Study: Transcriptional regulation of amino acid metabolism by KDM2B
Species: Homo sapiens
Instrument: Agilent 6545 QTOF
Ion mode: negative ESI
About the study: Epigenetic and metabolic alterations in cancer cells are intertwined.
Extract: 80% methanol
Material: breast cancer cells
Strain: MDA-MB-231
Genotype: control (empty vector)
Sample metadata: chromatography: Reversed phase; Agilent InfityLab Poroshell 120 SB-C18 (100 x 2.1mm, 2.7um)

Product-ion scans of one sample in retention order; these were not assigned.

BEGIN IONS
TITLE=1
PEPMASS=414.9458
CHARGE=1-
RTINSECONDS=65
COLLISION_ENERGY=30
60.0709 22
75.0074 418
112.9849 247
142.9958 999
276.9096 57
278.9135 61
END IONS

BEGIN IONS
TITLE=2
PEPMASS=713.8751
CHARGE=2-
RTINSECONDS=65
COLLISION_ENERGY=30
102.9560 103
112.9846 999
158.9776 179
180.9715 142
226.9657 171
238.9325 141
248.9618 240
316.9487 120
412.8821 152
442.8957 121
458.8373 105
480.8664 273
486.8330 87
526.8258 168
548.8615 260
616.8495 137
882.6486 125
950.6501 111
END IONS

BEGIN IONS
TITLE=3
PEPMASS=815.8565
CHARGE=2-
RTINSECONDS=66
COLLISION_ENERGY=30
112.9844 621
412.8837 114
476.8039 130
480.8683 143
544.7881 178
548.8612 108
566.7529 348
584.7916 96
616.8535 93
634.7437 999
674.7333 82
702.7372 138
770.7433 121
838.7184 124
906.7156 91
1018.6417 118
1040.6381 221
1108.6262 136
END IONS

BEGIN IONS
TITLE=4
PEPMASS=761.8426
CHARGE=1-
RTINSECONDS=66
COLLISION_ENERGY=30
76.9911 49
78.9580 64
92.9267 57
96.9683 100
102.9551 223
104.9526 87
107.8898 55
112.9847 999
154.8799 49
155.1802 50
198.0803 51
216.9359 53
232.1682 54
346.8063 55
457.9372 64
458.8774 56
628.7050 63
690.6702 88
END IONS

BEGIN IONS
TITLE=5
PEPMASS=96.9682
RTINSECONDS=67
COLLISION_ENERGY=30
78.9574 999
96.9683 203
END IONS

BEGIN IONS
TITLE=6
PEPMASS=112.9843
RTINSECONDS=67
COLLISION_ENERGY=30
50.2148 124
60.3363 137
68.9942 362
69.5592 144
69.7959 999
END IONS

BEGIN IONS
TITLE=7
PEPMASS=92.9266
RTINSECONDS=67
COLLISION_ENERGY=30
72.9579 8
92.9267 999
END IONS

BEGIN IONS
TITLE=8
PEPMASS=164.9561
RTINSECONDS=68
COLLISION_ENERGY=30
78.9574 144
96.9683 999
END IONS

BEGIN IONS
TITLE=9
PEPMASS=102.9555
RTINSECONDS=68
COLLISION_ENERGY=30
63.1341 100
63.2609 143
69.6063 999
74.9606 191
97.7025 102
102.9551 158
END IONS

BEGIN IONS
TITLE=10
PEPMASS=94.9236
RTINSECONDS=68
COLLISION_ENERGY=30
51.9313 10
67.0371 9
72.0190 13
94.9236 999
END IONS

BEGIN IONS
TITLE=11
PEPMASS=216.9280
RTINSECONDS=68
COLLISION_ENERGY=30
78.9574 291
96.9683 999
156.9240 44
198.9181 96
END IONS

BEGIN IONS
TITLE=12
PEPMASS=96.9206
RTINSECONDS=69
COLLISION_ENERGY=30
78.9580 999
96.9212 185
END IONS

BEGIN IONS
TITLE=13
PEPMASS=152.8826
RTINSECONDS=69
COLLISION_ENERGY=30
92.9266 497
94.9236 999
END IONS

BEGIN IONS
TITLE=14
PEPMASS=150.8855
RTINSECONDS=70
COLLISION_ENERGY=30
92.9267 999
END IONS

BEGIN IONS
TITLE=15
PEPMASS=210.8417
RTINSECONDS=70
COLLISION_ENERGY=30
92.9266 980
94.9235 999
152.8829 30
END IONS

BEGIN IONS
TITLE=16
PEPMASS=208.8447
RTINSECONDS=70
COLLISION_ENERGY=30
92.9266 999
150.8856 23
END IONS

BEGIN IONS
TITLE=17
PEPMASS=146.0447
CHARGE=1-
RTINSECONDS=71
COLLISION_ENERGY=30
102.0542 999
128.0343 542
141.0232 89
146.0441 490
END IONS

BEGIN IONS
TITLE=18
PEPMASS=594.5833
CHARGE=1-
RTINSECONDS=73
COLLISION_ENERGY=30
92.9266 999
94.9234 632
96.9202 122
150.8854 104
152.8829 107
154.8799 39
208.8443 51
210.8422 92
212.8395 68
234.8691 30
266.8018 45
268.8004 110
270.7983 115
272.7954 35
292.8268 46
294.8217 66
352.7879 32
442.7827 30
END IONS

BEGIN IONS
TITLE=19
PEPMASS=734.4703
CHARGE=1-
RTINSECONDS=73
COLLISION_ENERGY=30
92.9266 999
94.9235 630
96.9210 83
150.8856 85
152.8829 71
208.8443 51
210.8423 45
212.8398 29
266.8052 132
268.8013 206
270.7969 83
326.7571 47
376.7657 32
432.7237 38
434.7199 36
447.8724 32
505.8221 31
507.8242 37
END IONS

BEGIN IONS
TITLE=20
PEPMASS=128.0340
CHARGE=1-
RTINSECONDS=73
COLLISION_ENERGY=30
51.1980 30
69.5917 218
82.0281 43
128.0343 999
END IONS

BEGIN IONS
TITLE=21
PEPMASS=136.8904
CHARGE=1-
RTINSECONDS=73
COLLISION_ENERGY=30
76.0106 8
78.9575 299
99.9243 12
136.8910 999
END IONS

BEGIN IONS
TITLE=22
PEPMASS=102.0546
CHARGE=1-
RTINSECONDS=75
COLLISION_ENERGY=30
53.8680 28
55.0961 26
62.5858 27
70.6093 95
89.0831 26
93.2709 35
102.0545 999
END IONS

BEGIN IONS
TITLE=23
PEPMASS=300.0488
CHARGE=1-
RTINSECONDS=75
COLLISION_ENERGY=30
78.9574 999
92.9267 74
96.9683 168
132.0294 23
168.0266 30
180.9068 80
225.9858 50
260.8916 31
282.8560 21
300.0487 159
END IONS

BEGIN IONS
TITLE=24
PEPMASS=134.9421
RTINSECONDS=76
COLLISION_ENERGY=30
59.0125 76
72.9916 115
75.0075 999
78.9574 61
87.0075 52
96.9683 469
117.0173 103
END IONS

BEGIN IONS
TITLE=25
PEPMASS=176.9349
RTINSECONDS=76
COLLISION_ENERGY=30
78.9574 999
158.9247 371
176.9346 527
END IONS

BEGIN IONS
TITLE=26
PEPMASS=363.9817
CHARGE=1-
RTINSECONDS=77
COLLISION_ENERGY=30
78.9573 206
92.9267 25
94.9236 22
96.9683 999
124.0055 279
128.0344 30
145.0617 92
146.0444 335
198.9185 850
203.0203 22
216.9269 373
217.0814 46
243.9685 60
245.0412 34
266.0058 43
287.9875 28
END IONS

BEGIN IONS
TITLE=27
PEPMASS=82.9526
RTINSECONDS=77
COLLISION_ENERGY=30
66.9575 51
82.9526 999
END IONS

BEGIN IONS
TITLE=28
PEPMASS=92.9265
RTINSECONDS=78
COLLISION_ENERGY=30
54.3034 14
72.0602 30
80.7288 14
92.9267 999
END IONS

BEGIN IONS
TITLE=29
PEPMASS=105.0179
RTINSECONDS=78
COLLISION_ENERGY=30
59.0125 149
72.9917 573
75.0074 153
105.0179 999
END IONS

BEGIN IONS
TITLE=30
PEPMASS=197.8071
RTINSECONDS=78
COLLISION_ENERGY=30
78.9574 131
96.9683 19
98.9724 15
160.8403 250
162.8380 731
197.8081 999
END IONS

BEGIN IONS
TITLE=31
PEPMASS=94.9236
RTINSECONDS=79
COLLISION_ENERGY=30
66.8133 13
71.1367 36
88.1149 14
89.8431 13
94.9236 999
END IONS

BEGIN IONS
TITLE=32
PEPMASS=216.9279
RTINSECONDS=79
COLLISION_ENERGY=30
78.9574 299
96.9683 999
156.0658 28
198.9184 106
200.0568 27
END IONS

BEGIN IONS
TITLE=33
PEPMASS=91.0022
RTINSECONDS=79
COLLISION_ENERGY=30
71.6960 240
72.2386 251
72.9916 999
85.9820 279
88.3956 278
END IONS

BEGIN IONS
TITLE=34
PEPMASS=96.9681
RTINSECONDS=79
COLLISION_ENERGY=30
78.9574 999
96.9683 204
END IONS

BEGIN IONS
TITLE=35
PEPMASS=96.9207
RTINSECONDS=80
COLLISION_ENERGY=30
78.9574 999
END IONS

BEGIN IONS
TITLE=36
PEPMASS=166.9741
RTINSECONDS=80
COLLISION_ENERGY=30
78.9574 999
88.0389 20
92.9266 31
END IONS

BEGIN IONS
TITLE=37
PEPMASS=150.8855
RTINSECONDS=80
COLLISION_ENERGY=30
92.9267 999
END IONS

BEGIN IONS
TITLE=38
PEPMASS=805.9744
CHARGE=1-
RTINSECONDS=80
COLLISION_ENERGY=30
92.9266 869
94.9238 497
238.9117 285
262.9098 360
282.0366 204
322.8459 575
340.8560 207
364.8610 999
401.9940 324
424.8833 224
436.8859 225
444.0049 204
503.9502 295
535.0184 215
545.9589 238
607.0330 293
628.0626 316
650.0315 321
END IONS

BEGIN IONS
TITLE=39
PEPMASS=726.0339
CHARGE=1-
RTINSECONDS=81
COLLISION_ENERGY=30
78.9572 164
92.9264 202
94.9233 143
96.9679 101
198.9178 141
240.9272 122
282.0362 195
300.0489 102
300.9484 115
312.9513 128
384.9856 214
402.0009 855
424.9741 529
444.0036 346
495.0238 282
585.0499 433
606.0814 217
628.0614 999
END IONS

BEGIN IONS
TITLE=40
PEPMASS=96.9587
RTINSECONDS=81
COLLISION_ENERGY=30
78.9574 999
END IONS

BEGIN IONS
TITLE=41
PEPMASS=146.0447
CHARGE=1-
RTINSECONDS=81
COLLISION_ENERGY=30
57.9955 63
68.0107 54
102.0544 999
128.0343 592
146.0438 422
END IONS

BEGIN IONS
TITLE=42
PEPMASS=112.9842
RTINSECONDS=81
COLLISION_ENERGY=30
68.9943 999
71.7877 23
104.2938 21
112.9848 60
END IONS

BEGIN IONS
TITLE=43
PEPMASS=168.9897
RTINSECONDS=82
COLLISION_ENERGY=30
78.9574 999
92.9267 21
94.9237 36
96.9683 229
134.8645 24
150.9791 22
168.9906 105
END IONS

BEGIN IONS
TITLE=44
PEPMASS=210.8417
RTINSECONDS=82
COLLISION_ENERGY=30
92.9267 924
94.9236 999
152.8829 26
END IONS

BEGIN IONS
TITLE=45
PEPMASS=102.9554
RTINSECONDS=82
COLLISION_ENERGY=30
61.8033 286
70.3590 260
70.7011 999
80.0622 261
97.7226 402
98.0671 261
END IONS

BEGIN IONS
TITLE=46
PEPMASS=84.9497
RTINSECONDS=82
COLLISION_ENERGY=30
68.9546 49
84.9501 999
END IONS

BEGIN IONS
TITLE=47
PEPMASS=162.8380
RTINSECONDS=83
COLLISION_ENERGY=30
72.9916 7
86.0229 15
88.0388 22
94.9236 180
101.0036 13
105.0179 232
118.0495 10
118.9919 32
132.0294 44
157.8621 8
162.8380 999
END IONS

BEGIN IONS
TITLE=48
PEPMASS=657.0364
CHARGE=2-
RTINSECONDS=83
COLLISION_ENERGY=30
92.9267 359
94.9238 291
96.9683 259
158.9244 311
176.9348 194
238.9117 266
262.9101 331
282.0410 377
300.0484 398
322.9307 319
402.0013 720
424.9736 345
444.0056 252
539.0677 570
585.0500 338
607.0219 286
628.0622 999
650.0480 419
END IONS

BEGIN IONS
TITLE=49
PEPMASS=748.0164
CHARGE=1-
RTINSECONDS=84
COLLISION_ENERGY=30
78.9570 234
92.9267 163
94.9236 175
198.9185 161
238.9127 203
240.9279 125
262.9093 336
282.0366 123
312.9473 111
322.9302 200
355.9325 128
402.0013 719
424.9740 434
444.0129 337
495.0210 236
585.0482 378
607.0330 127
628.0607 999
END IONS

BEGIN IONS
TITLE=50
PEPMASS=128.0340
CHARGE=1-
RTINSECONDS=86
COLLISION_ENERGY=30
54.7325 389
61.1218 419
71.8402 911
92.6444 442
114.4165 501
117.1387 398
122.2599 462
128.0344 999
END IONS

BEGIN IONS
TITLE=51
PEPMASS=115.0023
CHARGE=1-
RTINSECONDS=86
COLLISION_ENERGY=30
55.0031 28
60.0250 23
71.0124 999
72.0155 41
77.0187 32
98.0229 39
115.0031 143
END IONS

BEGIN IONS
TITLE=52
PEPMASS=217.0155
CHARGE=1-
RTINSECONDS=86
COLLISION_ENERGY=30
71.0124 149
78.9575 110
88.0388 32
96.9683 262
100.0078 108
101.0036 742
115.0028 63
118.0178 39
119.0141 236
127.0494 59
128.0344 25
133.0134 43
145.0599 49
156.0659 54
168.0425 37
199.0729 41
200.0570 65
217.0147 999
END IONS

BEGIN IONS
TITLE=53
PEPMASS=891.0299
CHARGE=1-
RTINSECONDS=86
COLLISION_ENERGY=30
78.9572 305
133.0134 84
134.0464 403
150.0418 101
158.9245 687
176.9368 58
272.9579 87
328.0431 405
344.0413 291
346.0540 83
408.0074 220
424.0042 116
426.0231 999
429.9948 290
442.0139 443
445.9883 386
527.9755 91
543.9679 120
END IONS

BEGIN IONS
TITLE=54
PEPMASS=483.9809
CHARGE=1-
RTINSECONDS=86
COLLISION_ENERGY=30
78.9572 237
134.0462 60
150.0227 59
158.9246 384
198.9185 38
211.0018 58
272.9574 51
294.9385 82
312.9525 761
328.0446 65
346.0540 268
384.9843 66
402.9938 42
426.0238 87
429.9956 478
430.9947 39
448.0070 999
449.0070 55
END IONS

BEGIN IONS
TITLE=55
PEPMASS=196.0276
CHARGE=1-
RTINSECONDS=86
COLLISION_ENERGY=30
78.9575 8
79.9550 13
80.9638 9
96.9683 9
106.9792 21
124.0056 113
152.0009 120
160.8404 6
196.0285 999
END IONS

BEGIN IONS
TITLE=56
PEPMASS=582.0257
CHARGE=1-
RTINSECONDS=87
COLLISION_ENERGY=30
78.9572 249
133.0134 66
134.0465 175
158.9247 160
198.9163 59
210.9990 54
272.9578 28
294.9390 69
312.9475 572
328.0439 178
346.0541 430
347.0580 31
408.0083 75
426.0238 361
429.9959 436
430.9979 31
448.0071 999
449.0075 84
END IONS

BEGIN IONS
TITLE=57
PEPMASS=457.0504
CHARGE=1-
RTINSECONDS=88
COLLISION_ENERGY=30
78.9574 410
96.9683 287
111.0185 31
133.0134 39
138.9791 27
150.9788 31
158.9247 57
176.9344 62
192.9899 27
211.0020 122
280.0209 84
322.0466 36
323.0298 999
324.0346 40
END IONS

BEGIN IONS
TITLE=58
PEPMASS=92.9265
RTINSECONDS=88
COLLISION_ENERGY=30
50.8523 12
52.8127 12
55.0089 12
63.3335 12
71.4256 33
92.9267 999
END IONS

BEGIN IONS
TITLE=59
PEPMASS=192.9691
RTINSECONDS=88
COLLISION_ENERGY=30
115.0026 135
133.0134 999
134.0158 102
135.0176 36
END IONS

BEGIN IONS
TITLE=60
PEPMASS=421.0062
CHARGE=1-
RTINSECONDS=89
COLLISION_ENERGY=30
71.9414 44
78.9573 329
94.9236 45
96.9681 225
133.0134 65
192.9899 33
210.9992 116
280.0213 58
294.8235 29
323.0298 999
418.1121 28
END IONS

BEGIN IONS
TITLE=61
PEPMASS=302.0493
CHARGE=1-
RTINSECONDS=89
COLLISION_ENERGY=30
71.0123 24
78.9574 93
92.9263 64
96.9683 56
110.0234 28
115.0026 140
133.0133 999
134.0172 22
146.0443 30
END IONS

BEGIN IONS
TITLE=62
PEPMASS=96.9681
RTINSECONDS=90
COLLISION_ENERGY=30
78.9574 999
END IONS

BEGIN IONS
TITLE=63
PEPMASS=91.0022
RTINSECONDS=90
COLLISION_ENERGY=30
58.9867 918
70.3455 875
70.8666 859
72.9916 999
END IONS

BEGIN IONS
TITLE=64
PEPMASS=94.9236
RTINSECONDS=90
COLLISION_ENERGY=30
52.2211 12
54.0681 12
72.0602 17
94.9236 999
END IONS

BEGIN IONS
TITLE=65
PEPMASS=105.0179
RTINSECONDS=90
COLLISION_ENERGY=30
59.0125 106
64.9599 45
72.9914 467
75.0074 142
105.0178 999
END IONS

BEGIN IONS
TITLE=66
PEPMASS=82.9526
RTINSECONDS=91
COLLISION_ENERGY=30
66.9580 45
82.9526 999
END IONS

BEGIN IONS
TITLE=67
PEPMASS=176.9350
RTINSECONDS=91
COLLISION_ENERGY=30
78.9574 999
101.0036 103
130.0492 22
133.0296 28
146.0259 40
158.9247 374
175.0038 21
176.9347 495
END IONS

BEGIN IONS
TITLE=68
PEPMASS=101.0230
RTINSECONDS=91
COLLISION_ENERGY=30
57.0333 210
70.9958 416
73.0277 342
101.0229 999
END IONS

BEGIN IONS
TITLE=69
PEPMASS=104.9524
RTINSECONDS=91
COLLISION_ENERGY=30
58.0048 64
59.0125 296
66.9211 65
72.9917 999
75.0074 214
END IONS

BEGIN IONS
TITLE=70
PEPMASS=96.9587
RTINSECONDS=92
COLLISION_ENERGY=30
78.9574 999
96.9584 425
END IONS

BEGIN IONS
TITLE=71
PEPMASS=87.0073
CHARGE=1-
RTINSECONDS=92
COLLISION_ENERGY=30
50.2607 244
60.0087 244
63.9033 279
67.6219 243
70.7158 890
87.0075 999
END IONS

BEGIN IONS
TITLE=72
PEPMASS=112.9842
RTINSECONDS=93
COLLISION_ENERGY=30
68.9942 999
112.9845 44
END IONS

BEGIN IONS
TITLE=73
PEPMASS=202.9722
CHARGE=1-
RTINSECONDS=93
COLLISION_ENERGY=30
73.0283 22
74.0234 39
82.9526 27
87.0553 43
99.0079 28
101.0229 572
105.0179 24
116.0338 41
129.0657 21
145.0135 999
146.0443 264
166.9958 473
173.0570 81
END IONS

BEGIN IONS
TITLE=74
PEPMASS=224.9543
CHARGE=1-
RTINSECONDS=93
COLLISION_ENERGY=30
86.9681 29
89.0231 20
128.9711 59
130.9866 25
156.9240 27
166.9958 999
167.9992 38
224.9555 56
END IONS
